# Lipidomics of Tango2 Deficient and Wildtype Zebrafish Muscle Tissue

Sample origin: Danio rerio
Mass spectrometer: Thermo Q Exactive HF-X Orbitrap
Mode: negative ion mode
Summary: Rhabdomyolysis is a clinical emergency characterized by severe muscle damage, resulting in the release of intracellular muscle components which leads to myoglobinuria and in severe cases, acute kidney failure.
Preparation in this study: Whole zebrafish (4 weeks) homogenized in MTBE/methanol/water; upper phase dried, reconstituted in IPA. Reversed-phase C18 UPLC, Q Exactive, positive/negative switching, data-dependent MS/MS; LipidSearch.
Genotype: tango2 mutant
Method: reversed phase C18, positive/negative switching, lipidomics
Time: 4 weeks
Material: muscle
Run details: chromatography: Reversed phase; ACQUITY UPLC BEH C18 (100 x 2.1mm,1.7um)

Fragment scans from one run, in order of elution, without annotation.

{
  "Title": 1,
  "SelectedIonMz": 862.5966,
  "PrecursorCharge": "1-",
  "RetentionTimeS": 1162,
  "mz_array": [106.9597, 136.8728, 199.2080, 213.0145, 219.0942, 219.1184, 232.7441, 273.7506, 326.8142, 586.3878],
  "intensity_array": [450, 362, 431, 962, 1000, 678, 382, 363, 385, 376]
}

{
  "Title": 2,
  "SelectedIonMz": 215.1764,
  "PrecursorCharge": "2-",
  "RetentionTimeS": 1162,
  "mz_array": [61.9873, 78.9180, 122.8936, 125.8725, 126.8804, 153.1285, 157.8626, 159.0418, 166.9925, 170.8703, 182.8588, 194.9878, 219.0920, 219.1190],
  "intensity_array": [16, 14, 33, 1000, 81, 17, 286, 20, 25, 57, 76, 40, 23, 13]
}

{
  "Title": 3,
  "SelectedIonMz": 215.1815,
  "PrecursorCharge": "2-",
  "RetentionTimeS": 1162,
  "mz_array": [78.9175, 122.8934, 125.8724, 126.8802, 135.9013, 157.8625, 159.0425, 166.9922, 170.8708, 182.8595, 186.8968, 194.9871, 195.0056, 197.1182],
  "intensity_array": [19, 31, 1000, 68, 13, 270, 17, 28, 43, 68, 15, 37, 13, 13]
}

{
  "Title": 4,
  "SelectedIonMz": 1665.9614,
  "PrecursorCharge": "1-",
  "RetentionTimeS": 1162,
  "mz_array": [179.6428, 260.2143, 301.6519, 712.3201, 1560.6245],
  "intensity_array": [342, 379, 1000, 643, 351]
}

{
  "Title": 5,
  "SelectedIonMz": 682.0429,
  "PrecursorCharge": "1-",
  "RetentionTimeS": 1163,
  "mz_array": [67.0324, 93.0527, 96.0434, 143.0105, 213.0147, 218.9938, 219.0202, 223.0862, 229.0090, 441.7893, 453.0338, 515.6144, 650.0570, 682.0425],
  "intensity_array": [38, 40, 40, 214, 341, 140, 90, 46, 80, 39, 1000, 42, 77, 452]
}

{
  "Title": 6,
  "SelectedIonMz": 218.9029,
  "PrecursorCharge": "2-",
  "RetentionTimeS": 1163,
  "mz_array": [60.9347, 61.9873, 127.8694, 129.8666, 154.9926, 160.8415, 172.8832, 174.9895, 175.0378, 184.8760, 198.9824, 199.0000, 201.8347, 202.8863],
  "intensity_array": [225, 391, 375, 497, 245, 457, 277, 1000, 269, 254, 318, 237, 847, 332]
}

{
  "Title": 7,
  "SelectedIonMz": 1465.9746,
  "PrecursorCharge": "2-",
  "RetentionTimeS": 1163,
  "mz_array": [134.9526, 169.5930, 219.4510, 290.4126, 363.8336, 475.3760],
  "intensity_array": [219, 221, 1000, 222, 221, 228]
}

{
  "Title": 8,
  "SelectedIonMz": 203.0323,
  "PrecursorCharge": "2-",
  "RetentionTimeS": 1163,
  "mz_array": [99.9251, 116.9953, 123.8770, 143.8647, 159.0423, 160.0457, 160.8920, 161.0124, 161.8936, 166.8331, 182.9876, 203.0323, 217.3655, 221.8421],
  "intensity_array": [16, 16, 45, 18, 1000, 31, 55, 25, 19, 30, 21, 323, 34, 58]
}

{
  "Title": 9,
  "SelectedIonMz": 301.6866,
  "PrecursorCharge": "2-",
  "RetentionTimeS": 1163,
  "mz_array": [60.6431, 107.6485, 125.8724, 171.6254, 198.0541, 217.3722, 221.8432, 223.8398, 243.8670, 248.8663, 262.8839, 263.8899, 264.8808, 265.8875],
  "intensity_array": [162, 130, 127, 142, 127, 634, 446, 262, 134, 189, 287, 1000, 266, 530]
}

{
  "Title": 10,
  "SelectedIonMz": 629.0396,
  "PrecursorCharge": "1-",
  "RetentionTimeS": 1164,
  "mz_array": [101.9387, 501.0160, 577.4802, 609.0367, 629.0396],
  "intensity_array": [16, 27, 20, 27, 1000]
}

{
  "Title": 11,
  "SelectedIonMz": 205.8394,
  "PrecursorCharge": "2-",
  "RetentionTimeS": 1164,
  "mz_array": [118.9923, 123.8770, 125.8725, 157.8626, 160.8418, 161.8496, 162.9827, 174.8613, 205.8404, 219.1164],
  "intensity_array": [18, 18, 1000, 247, 290, 265, 48, 15, 34, 17]
}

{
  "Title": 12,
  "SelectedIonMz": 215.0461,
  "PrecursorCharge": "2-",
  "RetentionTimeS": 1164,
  "mz_array": [60.5761, 61.9874, 78.9180, 122.8935, 125.8725, 126.8806, 157.8625, 159.0423, 166.9922, 170.8707, 182.8584, 186.8972, 194.9873, 219.1003],
  "intensity_array": [19, 19, 27, 30, 1000, 62, 286, 28, 38, 38, 124, 24, 59, 35]
}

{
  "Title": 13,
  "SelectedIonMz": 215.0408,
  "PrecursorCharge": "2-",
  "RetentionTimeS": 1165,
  "mz_array": [78.9180, 80.9158, 122.8939, 125.8725, 126.8801, 157.8626, 159.0425, 166.9922, 170.8706, 182.8588, 194.9877, 197.1187, 219.2946, 219.3201],
  "intensity_array": [23, 22, 42, 1000, 62, 262, 20, 38, 31, 98, 55, 20, 24, 37]
}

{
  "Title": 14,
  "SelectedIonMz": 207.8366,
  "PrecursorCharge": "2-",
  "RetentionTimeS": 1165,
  "mz_array": [61.9873, 118.9920, 125.8725, 127.8695, 128.8780, 157.8626, 159.8596, 162.8387, 162.9822, 163.8466, 163.9863, 176.8584, 207.8387, 219.2887],
  "intensity_array": [19, 25, 537, 1000, 15, 137, 278, 435, 22, 429, 48, 18, 46, 14]
}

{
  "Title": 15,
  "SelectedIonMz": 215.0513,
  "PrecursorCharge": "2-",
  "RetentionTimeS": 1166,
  "mz_array": [60.9364, 78.9181, 122.8933, 125.8724, 126.8801, 128.9953, 157.8625, 159.0421, 166.9922, 170.8704, 182.8597, 186.8974, 194.9880, 197.1178],
  "intensity_array": [37, 37, 40, 1000, 65, 23, 277, 26, 41, 38, 176, 21, 64, 24]
}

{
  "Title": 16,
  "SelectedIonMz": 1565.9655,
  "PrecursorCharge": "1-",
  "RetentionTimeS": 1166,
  "mz_array": [144.3837, 301.6533, 349.6445, 702.2046, 710.8126, 936.8747, 949.6060],
  "intensity_array": [241, 1000, 259, 282, 473, 288, 327]
}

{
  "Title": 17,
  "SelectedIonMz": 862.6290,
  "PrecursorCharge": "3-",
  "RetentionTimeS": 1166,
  "mz_array": [218.0323, 218.0584, 301.6639],
  "intensity_array": [1000, 736, 394]
}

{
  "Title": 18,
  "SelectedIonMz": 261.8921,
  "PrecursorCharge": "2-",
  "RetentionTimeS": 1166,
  "mz_array": [60.6633, 99.9250, 160.8416, 210.8926, 217.0146, 219.8455, 223.8398, 224.9077, 225.8372, 228.9027, 242.9191, 246.8696, 261.8928, 279.8569],
  "intensity_array": [58, 59, 205, 81, 166, 1000, 598, 84, 114, 212, 222, 394, 517, 208]
}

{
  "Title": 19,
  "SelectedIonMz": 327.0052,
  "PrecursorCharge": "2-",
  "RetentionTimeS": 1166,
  "mz_array": [57.7025, 60.6620, 92.5338, 152.7889, 152.8941, 160.8416, 217.0090, 239.8006, 275.8967, 286.9944, 307.0006, 313.2145, 327.0056],
  "intensity_array": [23, 34, 18, 16, 23, 22, 155, 22, 22, 94, 231, 23, 1000]
}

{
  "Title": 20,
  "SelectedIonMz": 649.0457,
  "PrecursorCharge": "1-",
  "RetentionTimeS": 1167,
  "mz_array": [60.9321, 169.8738, 213.0154, 327.0068, 347.0118, 354.3281, 367.0216, 387.0293, 395.4794, 435.0232, 518.5264, 580.0508, 629.0344, 649.0462],
  "intensity_array": [23, 11, 23, 11, 13, 10, 17, 13, 10, 166, 11, 21, 29, 1000]
}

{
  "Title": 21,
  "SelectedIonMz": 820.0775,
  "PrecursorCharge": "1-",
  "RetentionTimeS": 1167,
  "mz_array": [119.0428, 137.9819, 218.1588, 437.1857, 820.0830],
  "intensity_array": [198, 162, 1000, 198, 919]
}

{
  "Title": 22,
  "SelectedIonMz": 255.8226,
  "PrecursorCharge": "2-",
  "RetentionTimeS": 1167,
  "mz_array": [201.8350, 217.8501, 218.1283, 219.8456, 255.8234],
  "intensity_array": [20, 21, 11, 1000, 16]
}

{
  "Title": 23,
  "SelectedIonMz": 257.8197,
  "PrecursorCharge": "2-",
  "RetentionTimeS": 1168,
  "mz_array": [203.8324, 218.0806, 219.8455, 221.8425, 257.8198],
  "intensity_array": [19, 19, 466, 1000, 22]
}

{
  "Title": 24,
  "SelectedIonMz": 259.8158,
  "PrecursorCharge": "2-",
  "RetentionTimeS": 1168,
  "mz_array": [60.6080, 199.0376, 203.8320, 217.8500, 218.0584, 218.0836, 221.8426, 223.8395, 226.9069, 259.8162],
  "intensity_array": [10, 17, 18, 15, 16, 29, 1000, 587, 11, 28]
}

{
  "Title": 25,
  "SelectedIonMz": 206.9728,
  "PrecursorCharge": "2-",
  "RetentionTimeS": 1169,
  "mz_array": [75.0022, 118.9922, 125.8725, 126.8729, 127.8695, 157.8627, 159.8595, 162.8385, 162.9824, 163.8465, 164.8950, 174.8609, 186.9998, 206.9719],
  "intensity_array": [50, 507, 246, 26, 420, 52, 104, 170, 1000, 184, 33, 59, 18, 259]
}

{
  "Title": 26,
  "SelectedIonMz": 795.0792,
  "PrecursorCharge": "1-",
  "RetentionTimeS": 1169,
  "mz_array": [67.9430, 82.9913, 213.0152, 708.5109, 727.5488, 795.0800],
  "intensity_array": [206, 250, 386, 293, 282, 1000]
}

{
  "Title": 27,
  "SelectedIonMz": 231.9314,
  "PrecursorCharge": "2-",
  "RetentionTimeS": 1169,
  "mz_array": [99.9248, 100.9328, 115.9200, 116.9279, 127.8694, 143.9515, 159.8591, 175.9413, 181.8979, 186.9338, 187.9417, 204.8825, 215.9600, 215.9865],
  "intensity_array": [857, 357, 454, 435, 1000, 373, 327, 840, 569, 439, 490, 275, 389, 270]
}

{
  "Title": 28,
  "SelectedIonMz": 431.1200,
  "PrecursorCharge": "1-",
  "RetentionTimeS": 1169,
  "mz_array": [125.0973, 162.8390, 173.0579, 199.0375, 215.9472, 215.9740, 223.1680, 231.0102, 231.0752, 271.2298, 390.9966, 411.0062, 431.1209],
  "intensity_array": [47, 39, 465, 712, 147, 269, 41, 72, 1000, 44, 78, 123, 154]
}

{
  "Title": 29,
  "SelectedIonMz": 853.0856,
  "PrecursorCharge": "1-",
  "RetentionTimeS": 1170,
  "mz_array": [103.1047, 265.1042, 507.9833, 853.0844],
  "intensity_array": [247, 246, 238, 1000]
}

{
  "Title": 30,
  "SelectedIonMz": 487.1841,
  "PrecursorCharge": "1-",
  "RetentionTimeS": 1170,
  "mz_array": [73.0397, 85.0400, 173.0581, 218.9988, 259.1068, 293.8545, 487.1836],
  "intensity_array": [678, 74, 105, 178, 1000, 49, 685]
}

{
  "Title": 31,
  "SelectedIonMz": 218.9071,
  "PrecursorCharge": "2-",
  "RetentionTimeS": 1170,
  "mz_array": [61.9873, 127.8695, 128.8697, 129.8669, 158.8924, 160.8420, 170.9873, 172.8824, 174.9897, 184.8761, 198.9816, 201.8346, 201.8790, 202.8869],
  "intensity_array": [443, 371, 272, 627, 217, 378, 203, 356, 1000, 212, 413, 801, 241, 276]
}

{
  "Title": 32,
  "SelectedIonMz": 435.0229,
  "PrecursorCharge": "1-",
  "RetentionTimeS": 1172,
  "mz_array": [60.9307, 97.9200, 174.9556, 327.0059, 347.0119, 415.0138, 435.0233],
  "intensity_array": [13, 5, 13, 20, 26, 22, 1000]
}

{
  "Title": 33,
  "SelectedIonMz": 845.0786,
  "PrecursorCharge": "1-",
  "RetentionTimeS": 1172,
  "mz_array": [219.0842, 444.0659, 591.4327, 845.0690],
  "intensity_array": [1000, 218, 231, 615]
}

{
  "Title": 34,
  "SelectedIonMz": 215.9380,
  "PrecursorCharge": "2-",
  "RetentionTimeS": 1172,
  "mz_array": [60.5770, 61.9873, 122.8933, 125.8725, 126.8808, 156.8942, 157.8625, 170.8705, 172.9926, 219.0771],
  "intensity_array": [10, 23, 15, 1000, 72, 13, 283, 40, 17, 20]
}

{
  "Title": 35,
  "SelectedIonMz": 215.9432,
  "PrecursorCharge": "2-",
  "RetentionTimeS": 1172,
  "mz_array": [61.9872, 122.8933, 125.8725, 126.8806, 156.8946, 157.8626, 170.8704, 172.9924, 219.0622],
  "intensity_array": [24, 19, 1000, 77, 12, 296, 41, 21, 10]
}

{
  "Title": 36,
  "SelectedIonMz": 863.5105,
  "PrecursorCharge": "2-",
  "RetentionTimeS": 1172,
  "mz_array": [60.9282, 76.1055, 95.5594, 128.5787, 213.0148, 224.1169, 229.4049, 480.0772, 642.0867, 702.2818],
  "intensity_array": [931, 366, 361, 343, 1000, 400, 510, 373, 391, 823]
}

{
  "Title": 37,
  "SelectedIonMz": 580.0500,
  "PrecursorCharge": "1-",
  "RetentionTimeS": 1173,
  "mz_array": [60.9368, 73.9902, 215.1243, 215.1549, 215.1916, 215.2195, 301.7141, 310.2327, 367.0351, 405.7095, 491.0503, 559.0333, 560.0444, 580.0503],
  "intensity_array": [12, 9, 12, 64, 44, 13, 10, 9, 99, 10, 11, 22, 19, 1000]
}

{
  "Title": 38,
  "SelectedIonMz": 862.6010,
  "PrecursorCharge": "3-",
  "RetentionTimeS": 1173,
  "mz_array": [219.1135],
  "intensity_array": [1000]
}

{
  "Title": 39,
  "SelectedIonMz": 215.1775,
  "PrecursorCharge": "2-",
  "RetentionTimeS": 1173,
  "mz_array": [61.9874, 122.8934, 125.8725, 126.8804, 153.1279, 157.8627, 159.0424, 166.9926, 170.8704, 182.8604, 186.8978, 194.9876, 195.0062, 219.0987],
  "intensity_array": [16, 29, 1000, 77, 16, 286, 29, 29, 37, 88, 14, 40, 15, 28]
}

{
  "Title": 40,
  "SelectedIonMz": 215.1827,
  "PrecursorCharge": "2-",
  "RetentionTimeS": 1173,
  "mz_array": [80.9155, 122.8938, 125.8725, 126.8805, 153.1276, 157.8626, 159.0417, 166.9922, 170.8710, 182.8590, 186.8974, 194.9873, 197.1181, 219.1032],
  "intensity_array": [13, 43, 1000, 72, 13, 312, 20, 19, 42, 76, 18, 44, 14, 13]
}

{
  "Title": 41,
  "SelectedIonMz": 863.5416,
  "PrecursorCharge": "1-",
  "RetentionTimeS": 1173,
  "mz_array": [60.9277, 114.0248, 118.0142, 175.1402, 211.8746, 213.0140, 245.9553, 256.9974, 303.0746, 435.0238, 536.3737, 701.8735, 791.7339],
  "intensity_array": [1000, 321, 419, 351, 323, 912, 365, 400, 434, 470, 352, 728, 368]
}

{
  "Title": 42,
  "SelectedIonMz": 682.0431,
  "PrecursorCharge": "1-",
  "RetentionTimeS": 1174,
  "mz_array": [87.9591, 138.0017, 140.0150, 143.0108, 213.0149, 219.1043, 234.9896, 239.0120, 387.0260, 453.0338, 477.8690, 650.0588, 682.0435],
  "intensity_array": [38, 41, 46, 201, 375, 190, 36, 45, 36, 1000, 39, 112, 427]
}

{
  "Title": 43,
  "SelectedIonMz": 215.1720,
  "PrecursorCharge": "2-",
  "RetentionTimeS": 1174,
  "mz_array": [78.9175, 122.8932, 125.8725, 126.8802, 128.9947, 157.8627, 159.0421, 166.9924, 170.8704, 182.8601, 194.9882, 195.0053, 218.9881, 219.0136],
  "intensity_array": [15, 34, 1000, 79, 14, 288, 16, 32, 38, 81, 47, 14, 18, 30]
}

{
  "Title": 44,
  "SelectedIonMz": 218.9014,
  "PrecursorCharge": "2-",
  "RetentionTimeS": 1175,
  "mz_array": [60.9358, 61.9873, 127.8694, 129.8663, 160.8414, 172.8831, 174.9896, 175.0369, 184.8759, 198.9819, 198.9996, 201.8347, 201.8796, 202.8870],
  "intensity_array": [237, 474, 362, 674, 572, 362, 1000, 340, 400, 554, 282, 738, 276, 250]
}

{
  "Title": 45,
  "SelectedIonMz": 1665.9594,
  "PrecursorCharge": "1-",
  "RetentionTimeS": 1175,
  "mz_array": [164.6981, 176.3657, 215.2364, 215.2623, 325.0241, 326.4360, 392.4802, 914.2501, 992.8982],
  "intensity_array": [97, 87, 282, 1000, 98, 87, 85, 95, 115]
}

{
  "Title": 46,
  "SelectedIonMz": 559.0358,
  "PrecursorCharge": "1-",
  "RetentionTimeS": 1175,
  "mz_array": [114.9496, 215.2440, 301.7055, 321.1540, 483.0146, 539.0266, 559.0363],
  "intensity_array": [20, 318, 34, 23, 21, 22, 1000]
}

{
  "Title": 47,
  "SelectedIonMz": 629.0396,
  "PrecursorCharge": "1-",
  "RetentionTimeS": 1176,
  "mz_array": [286.8478, 608.0443, 609.0385, 629.0400],
  "intensity_array": [18, 22, 23, 1000]
}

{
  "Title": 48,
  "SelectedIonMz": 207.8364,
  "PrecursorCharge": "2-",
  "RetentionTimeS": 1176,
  "mz_array": [118.9925, 119.9961, 125.8725, 127.8696, 157.8626, 159.8596, 161.8842, 162.8387, 162.9825, 163.8466, 163.9863, 176.8587, 207.8386, 219.0060],
  "intensity_array": [20, 12, 533, 1000, 125, 278, 13, 397, 25, 399, 37, 22, 54, 36]
}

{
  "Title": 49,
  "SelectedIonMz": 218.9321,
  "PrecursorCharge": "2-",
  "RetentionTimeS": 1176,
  "mz_array": [61.9873, 127.8693, 128.8702, 129.8664, 160.8414, 170.9869, 172.8836, 174.9896, 178.9920, 184.8771, 198.9816, 201.8346, 201.8791, 202.8872],
  "intensity_array": [413, 277, 304, 588, 782, 254, 273, 877, 250, 295, 451, 1000, 296, 509]
}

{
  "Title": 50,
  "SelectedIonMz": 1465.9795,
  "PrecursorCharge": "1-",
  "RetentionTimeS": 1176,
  "mz_array": [121.4296, 168.7401, 219.1114, 854.1625],
  "intensity_array": [183, 177, 1000, 216]
}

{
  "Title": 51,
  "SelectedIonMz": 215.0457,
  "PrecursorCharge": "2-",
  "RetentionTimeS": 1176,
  "mz_array": [78.9181, 122.8935, 125.8725, 126.8800, 128.9952, 153.1282, 157.8625, 159.0424, 166.9924, 170.8708, 182.8590, 186.8977, 194.9880, 219.1029],
  "intensity_array": [24, 59, 1000, 67, 24, 23, 290, 28, 30, 28, 79, 40, 63, 44]
}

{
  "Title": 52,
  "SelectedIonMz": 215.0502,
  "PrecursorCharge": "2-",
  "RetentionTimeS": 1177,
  "mz_array": [61.9876, 78.9181, 122.8937, 125.8725, 126.8803, 153.1285, 157.8624, 159.0421, 166.9929, 170.8707, 182.8603, 194.9876, 197.1184, 219.3602],
  "intensity_array": [25, 30, 34, 1000, 72, 25, 312, 31, 43, 45, 134, 60, 21, 41]
}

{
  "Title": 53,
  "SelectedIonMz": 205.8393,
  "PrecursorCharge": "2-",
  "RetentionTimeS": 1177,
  "mz_array": [118.9921, 123.8771, 125.8725, 157.8626, 160.8417, 161.8495, 162.9824, 174.8604, 205.8404],
  "intensity_array": [15, 19, 1000, 255, 292, 270, 27, 14, 30]
}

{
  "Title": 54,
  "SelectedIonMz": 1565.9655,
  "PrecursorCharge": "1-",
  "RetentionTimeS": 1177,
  "mz_array": [138.2871, 261.1377, 291.6394, 298.3483, 301.7239, 332.9714, 356.5497, 692.2482, 702.3210, 702.4526, 710.6270, 710.8116, 889.1740],
  "intensity_array": [508, 699, 560, 546, 1000, 536, 570, 503, 925, 558, 536, 656, 518]
}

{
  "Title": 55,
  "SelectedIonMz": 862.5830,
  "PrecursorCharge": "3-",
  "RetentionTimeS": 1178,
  "mz_array": [218.0281, 218.0543, 384.6505, 435.0153, 865.7726],
  "intensity_array": [365, 1000, 261, 293, 266]
}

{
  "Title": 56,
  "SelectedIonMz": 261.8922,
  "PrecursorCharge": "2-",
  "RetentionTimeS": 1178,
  "mz_array": [160.8414, 202.8870, 210.8922, 218.0289, 219.8455, 220.8530, 223.8395, 224.9076, 225.8369, 228.9036, 242.9185, 246.8691, 261.8929, 279.8560],
  "intensity_array": [178, 64, 80, 151, 1000, 85, 600, 90, 96, 222, 225, 426, 611, 190]
}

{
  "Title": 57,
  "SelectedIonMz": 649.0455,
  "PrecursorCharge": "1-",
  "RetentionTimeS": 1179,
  "mz_array": [213.0135, 218.1689, 327.0071, 347.0139, 367.0175, 387.0237, 435.0227, 580.0468, 629.0394, 649.0465],
  "intensity_array": [21, 67, 17, 21, 26, 23, 164, 26, 20, 1000]
}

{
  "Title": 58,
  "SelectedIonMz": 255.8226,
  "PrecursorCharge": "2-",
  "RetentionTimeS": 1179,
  "mz_array": [201.8345, 217.8497, 219.8455, 255.8228],
  "intensity_array": [18, 16, 1000, 18]
}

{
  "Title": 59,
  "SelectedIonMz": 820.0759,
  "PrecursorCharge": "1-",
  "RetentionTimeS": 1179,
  "mz_array": [103.9259, 106.1284, 107.8664, 200.0932, 218.1107, 218.1367, 319.3176, 385.0775, 820.0767],
  "intensity_array": [211, 185, 190, 189, 812, 232, 215, 200, 1000]
}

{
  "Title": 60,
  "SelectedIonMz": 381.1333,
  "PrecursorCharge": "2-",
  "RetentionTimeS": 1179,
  "mz_array": [60.7047, 62.4948, 82.8568, 96.9588, 154.0530, 163.6232, 164.0636, 208.0751, 216.3976, 240.0657, 340.9872, 351.7875, 360.9968, 381.1339],
  "intensity_array": [46, 36, 31, 39, 115, 33, 29, 114, 234, 117, 90, 31, 40, 1000]
}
